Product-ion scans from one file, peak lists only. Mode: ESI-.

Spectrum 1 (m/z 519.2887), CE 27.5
dominant (>25%): [78.9592, 152.9959, 433.2366, 437.3076]
intermediate (5-25%): [121.0298, 479.0236]

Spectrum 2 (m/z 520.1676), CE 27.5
dominant (>25%): [61.9883]

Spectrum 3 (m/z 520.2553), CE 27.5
dominant (>25%): [61.9883]

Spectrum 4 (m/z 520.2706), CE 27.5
dominant (>25%): [121.0297, 140.0822, 167.1625, 290.8502, 399.1439, 477.2663]

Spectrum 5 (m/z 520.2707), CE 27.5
dominant (>25%): [51.9496, 55.0090, 70.9036, 78.9776, 86.9709, 152.9959, 204.1139, 219.1617]

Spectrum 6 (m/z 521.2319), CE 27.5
dominant (>25%): [69.0603]
intermediate (5-25%): [52.0199, 69.0570, 74.9408, 96.9604, 121.0294, 152.9958, 172.8444, 226.2701, 300.0282]

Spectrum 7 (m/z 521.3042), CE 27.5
dominant (>25%): [78.9592, 485.3268]
intermediate (5-25%): [152.9961, 192.9884, 395.2944, 421.2752, 431.2185, 441.3370, 485.3966, 486.3296]

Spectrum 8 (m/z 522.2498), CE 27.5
dominant (>25%): [69.0083, 479.2426]
intermediate (5-25%): [121.0297, 124.9040, 139.0768, 417.2460, 435.1479, 435.2556, 441.7205, 458.6673]

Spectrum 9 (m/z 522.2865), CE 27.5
dominant (>25%): [53.9563, 92.1283, 116.0851, 152.9961, 175.9509, 226.1285, 392.0177, 479.2800]

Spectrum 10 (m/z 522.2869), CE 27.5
dominant (>25%): [61.9884, 101.8686, 152.9959, 168.0365, 325.0137, 332.9050, 340.2180, 522.2944]

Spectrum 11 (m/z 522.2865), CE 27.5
dominant (>25%): [443.2789, 487.2701]
intermediate (5-25%): [61.9881, 87.0087, 205.1041, 286.7715, 299.2004, 344.1314]

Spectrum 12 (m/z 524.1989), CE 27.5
dominant (>25%): [61.9883]

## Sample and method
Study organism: Schisandra chinensis
Mass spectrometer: Q Exactive
Dataset: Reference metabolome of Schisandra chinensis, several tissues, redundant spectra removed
